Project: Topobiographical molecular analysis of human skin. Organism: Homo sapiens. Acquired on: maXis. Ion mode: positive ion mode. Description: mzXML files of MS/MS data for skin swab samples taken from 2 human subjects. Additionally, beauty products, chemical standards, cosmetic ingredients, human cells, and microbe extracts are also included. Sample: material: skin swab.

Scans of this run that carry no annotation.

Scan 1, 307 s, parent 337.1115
|m/z|intensità|
|---:|---:|
|99.051|100|
|111.113|44|
|149.057|56|
|267.032|60|
|291.160|51|
|297.068|44|
|299.248|49|
|299.286|60|
|318.878|47|
|335.225|51|

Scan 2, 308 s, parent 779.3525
|m/z|intensità|
|---:|---:|
|119.094|6|
|173.015|6|
|278.876|5|
|293.304|5|
|366.139|5|
|437.194|100|
|438.194|22|
|439.193|12|
|592.008|5|
|629.118|5|

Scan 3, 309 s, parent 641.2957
|m/z|intensità|
|---:|---:|
|119.085|20|
|166.038|9|
|233.074|36|
|234.081|11|
|257.036|10|
|300.111|46|
|434.186|100|
|434.686|51|
|435.186|24|
|437.190|13|

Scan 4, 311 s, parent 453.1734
|m/z|intensità|
|---:|---:|
|99.047|8|
|199.972|7|
|265.054|9|
|412.808|8|
|413.211|7|
|413.267|6|
|424.249|7|
|453.169|100|

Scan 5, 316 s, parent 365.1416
|m/z|intensità|
|---:|---:|
|214.020|50|
|232.988|47|
|235.083|47|
|243.091|100|
|305.248|57|
|306.149|60|
|307.144|52|
|326.858|52|
|345.233|47|

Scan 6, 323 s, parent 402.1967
|m/z|intensità|
|---:|---:|
|105.035|9|
|142.972|9|
|235.095|100|
|323.159|23|
|338.213|10|
|353.161|17|
|357.166|11|
|372.179|13|
|399.307|11|
|402.192|63|

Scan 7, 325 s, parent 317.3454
|m/z|intensità|
|---:|---:|
|99.116|25|
|105.033|24|
|106.067|26|
|127.894|27|
|149.061|100|
|159.963|29|
|179.066|24|
|202.021|26|
|255.083|24|
|256.135|25|

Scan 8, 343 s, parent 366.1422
|m/z|intensità|
|---:|---:|
|125.026|19|
|222.025|24|
|323.163|35|
|363.332|18|
|364.158|17|
|366.139|100|

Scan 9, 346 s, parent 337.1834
|m/z|intensità|
|---:|---:|
|116.960|81|
|127.142|77|
|141.114|92|
|170.208|81|
|318.005|77|
|331.215|73|
|335.218|100|

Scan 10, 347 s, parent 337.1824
|m/z|intensità|
|---:|---:|
|110.975|12|
|144.966|10|
|165.129|12|
|293.941|10|
|321.222|11|
|337.182|100|

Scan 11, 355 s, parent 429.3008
|m/z|intensità|
|---:|---:|
|149.054|7|
|182.115|7|
|196.088|7|
|246.834|8|
|403.176|8|
|406.177|13|
|408.201|9|
|414.392|7|
|424.189|9|
|429.295|100|

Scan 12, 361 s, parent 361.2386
|m/z|intensità|
|---:|---:|
|99.057|7|
|105.032|10|
|162.017|6|
|163.076|100|
|164.083|8|
|171.130|7|
|301.001|7|
|317.208|7|
|331.925|7|
|361.236|95|

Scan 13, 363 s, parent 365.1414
|m/z|intensità|
|---:|---:|
|109.075|6|
|138.936|4|
|234.897|5|
|243.102|4|
|251.095|5|
|289.862|5|
|313.153|5|
|362.245|5|
|363.248|11|
|365.136|100|

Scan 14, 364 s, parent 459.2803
|m/z|intensità|
|---:|---:|
|95.048|8|
|107.050|12|
|135.080|22|
|173.099|14|
|191.108|100|
|192.112|20|
|235.131|6|
|265.184|6|
|309.206|18|
|323.164|25|

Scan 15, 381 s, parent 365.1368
|m/z|intensità|
|---:|---:|
|105.033|6|
|110.973|6|
|243.104|13|
|296.913|5|
|298.873|5|
|305.182|6|
|347.912|6|
|363.013|5|
|365.136|100|

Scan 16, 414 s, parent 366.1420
|m/z|intensità|
|---:|---:|
|231.056|26|
|240.183|22|
|283.091|26|
|366.140|100|

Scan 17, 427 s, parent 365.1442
|m/z|intensità|
|---:|---:|
|105.033|81|
|185.113|88|
|287.888|100|

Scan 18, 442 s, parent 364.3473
|m/z|intensità|
|---:|---:|
|151.098|100|
|152.093|53|
|163.074|45|
|165.083|61|
|217.202|61|
|229.192|66|
|275.008|66|
|324.176|55|
|328.111|68|
|347.315|84|

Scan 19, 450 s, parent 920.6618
|m/z|intensità|
|---:|---:|
|229.926|28|
|247.932|31|
|319.932|22|
|321.929|57|
|454.935|23|
|545.960|26|
|565.964|61|
|677.975|100|
|678.973|27|
|789.988|85|

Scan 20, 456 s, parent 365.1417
|m/z|intensità|
|---:|---:|
|243.097|100|
|245.920|74|

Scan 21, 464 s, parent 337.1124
|m/z|intensità|
|---:|---:|
|241.259|43|
|253.036|49|
|335.181|100|
|335.217|28|

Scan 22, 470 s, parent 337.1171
|m/z|intensità|
|---:|---:|
|113.136|100|
|335.196|100|

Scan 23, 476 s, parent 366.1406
|m/z|intensità|
|---:|---:|
|160.975|16|
|211.144|17|
|217.076|16|
|244.103|14|
|284.900|19|
|307.155|14|
|317.895|16|
|361.088|15|
|366.138|100|

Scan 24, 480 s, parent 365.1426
|m/z|intensità|
|---:|---:|
|237.185|100|
|243.094|81|
|300.853|81|
|320.129|81|
|329.242|73|
|363.159|54|
|363.283|73|

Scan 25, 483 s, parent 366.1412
|m/z|intensità|
|---:|---:|
|125.988|20|
|151.100|20|
|166.994|22|
|203.144|23|
|237.899|25|
|243.100|28|
|267.048|21|
|331.262|19|
|366.143|100|

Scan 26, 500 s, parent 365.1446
|m/z|intensità|
|---:|---:|
|107.965|69|
|129.865|69|
|150.027|69|
|243.096|100|
|243.206|76|
|244.103|66|
|285.236|66|

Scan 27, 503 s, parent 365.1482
|m/z|intensità|
|---:|---:|
|107.964|86|
|179.104|100|
|226.946|82|
|298.138|71|
|339.208|68|

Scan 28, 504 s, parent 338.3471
|m/z|intensità|
|---:|---:|
|135.112|27|
|151.144|27|
|163.155|31|
|205.047|31|
|205.190|27|
|226.207|27|
|256.268|27|
|282.275|28|
|304.308|58|
|338.342|100|

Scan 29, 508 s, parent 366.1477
|m/z|intensità|
|---:|---:|
|243.101|26|
|244.099|25|
|278.046|25|
|303.905|24|
|366.143|100|

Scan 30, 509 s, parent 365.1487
|m/z|intensità|
|---:|---:|
|149.095|36|
|243.097|100|
|244.096|41|

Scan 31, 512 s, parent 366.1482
|m/z|intensità|
|---:|---:|
|91.057|83|
|105.033|100|
|216.912|83|
|243.099|57|
|299.083|91|

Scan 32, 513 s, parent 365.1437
|m/z|intensità|
|---:|---:|
|113.100|96|
|133.086|87|
|135.119|100|
|151.100|100|
|158.961|96|
|165.085|92|
|256.240|92|
|301.867|79|

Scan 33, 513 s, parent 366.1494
|m/z|intensità|
|---:|---:|
|107.967|100|
|250.855|100|

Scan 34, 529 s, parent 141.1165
|m/z|intensità|
|---:|---:|
|100.109|7|
|112.087|37|
|113.093|8|
|141.113|100|

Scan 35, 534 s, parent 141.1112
|m/z|intensità|
|---:|---:|
|100.109|7|
|112.087|43|
|115.962|5|
|116.973|6|
|139.083|5|
|141.114|100|

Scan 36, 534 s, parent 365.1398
|m/z|intensità|
|---:|---:|
|107.971|88|
|114.971|77|
|151.100|81|
|243.094|73|
|244.112|96|
|252.884|100|
|303.147|77|
|337.372|77|

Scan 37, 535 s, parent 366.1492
|m/z|intensità|
|---:|---:|
|107.963|74|
|123.937|65|
|129.987|62|
|161.129|65|
|179.093|59|
|243.099|100|
|253.865|62|
|300.918|62|

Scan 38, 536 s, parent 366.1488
|m/z|intensità|
|---:|---:|
|113.064|61|
|123.121|58|
|129.989|100|
|130.993|64|
|151.097|61|
|162.913|64|
|166.170|56|
|175.148|75|
|243.105|78|
|347.286|58|

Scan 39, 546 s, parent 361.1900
|m/z|intensità|
|---:|---:|
|105.033|25|
|107.970|10|
|129.984|4|
|151.102|4|
|163.075|100|
|164.077|18|
|195.129|4|
|210.913|4|
|317.208|4|
|361.188|5|

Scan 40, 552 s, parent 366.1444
|m/z|intensità|
|---:|---:|
|151.097|12|
|168.059|10|
|189.094|10|
|209.153|10|
|243.095|16|
|323.381|9|
|346.249|11|
|347.327|11|
|364.178|9|
|366.139|100|

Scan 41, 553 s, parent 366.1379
|m/z|intensità|
|---:|---:|
|130.986|14|
|243.097|14|
|252.868|18|
|287.133|15|
|366.134|100|

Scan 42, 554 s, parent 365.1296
|m/z|intensità|
|---:|---:|
|141.112|56|
|145.097|54|
|211.176|49|
|243.099|49|
|324.168|54|
|363.178|100|

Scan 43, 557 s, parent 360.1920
|m/z|intensità|
|---:|---:|
|105.033|20|
|163.075|100|
|164.078|12|
|244.840|6|
|251.161|10|
|269.161|6|
|326.241|6|
|327.200|5|
|341.317|6|

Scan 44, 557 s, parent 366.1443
|m/z|intensità|
|---:|---:|
|129.983|8|
|189.013|10|
|213.157|10|
|243.096|10|
|336.898|9|
|366.141|100|

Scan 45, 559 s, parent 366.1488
|m/z|intensità|
|---:|---:|
|129.992|71|
|151.093|61|
|209.078|65|
|251.088|61|
|294.995|61|
|347.316|65|
|349.312|65|
|364.128|100|
|364.185|61|
|364.363|68|

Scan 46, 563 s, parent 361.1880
|m/z|intensità|
|---:|---:|
|105.033|27|
|107.965|7|
|158.962|6|
|162.865|6|
|163.036|6|
|163.076|100|
|164.079|24|
|169.190|6|
|233.167|6|
|243.098|10|

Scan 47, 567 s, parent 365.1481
|m/z|intensità|
|---:|---:|
|107.967|59|
|116.949|54|
|163.076|59|
|179.090|70|
|215.938|57|
|227.953|54|
|243.099|100|
|249.048|57|
|319.278|54|
|363.249|59|

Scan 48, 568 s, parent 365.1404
|m/z|intensità|
|---:|---:|
|105.068|56|
|129.985|68|
|133.088|56|
|166.081|49|
|243.098|100|
|271.993|46|
|319.297|49|

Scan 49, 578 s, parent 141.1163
|m/z|intensità|
|---:|---:|
|98.072|10|
|103.956|5|
|112.088|52|
|113.085|5|
|133.975|7|
|141.114|100|

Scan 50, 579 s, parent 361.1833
|m/z|intensità|
|---:|---:|
|91.055|6|
|105.034|28|
|106.040|6|
|107.966|12|
|163.075|100|
|164.080|18|
|192.944|12|
|313.202|6|
|343.153|13|
|344.154|6|

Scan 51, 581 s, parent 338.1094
|m/z|intensità|
|---:|---:|
|193.121|29|
|338.110|100|

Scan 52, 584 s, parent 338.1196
|m/z|intensità|
|---:|---:|
|136.075|100|

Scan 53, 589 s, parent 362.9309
|m/z|intensità|
|---:|---:|
|105.034|96|
|107.967|48|
|149.025|46|
|158.960|100|
|163.074|70|
|164.081|50|
|226.950|63|
|320.214|54|

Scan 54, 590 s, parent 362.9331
|m/z|intensità|
|---:|---:|
|105.005|30|
|105.033|33|
|114.137|28|
|158.013|26|
|158.966|61|
|163.077|100|
|163.114|23|
|226.948|26|
|257.250|24|

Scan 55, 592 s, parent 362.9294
|m/z|intensità|
|---:|---:|
|105.034|20|
|111.042|18|
|129.987|21|
|151.096|19|
|158.965|57|
|163.075|100|
|164.080|36|
|165.083|38|
|179.098|21|
|226.946|34|
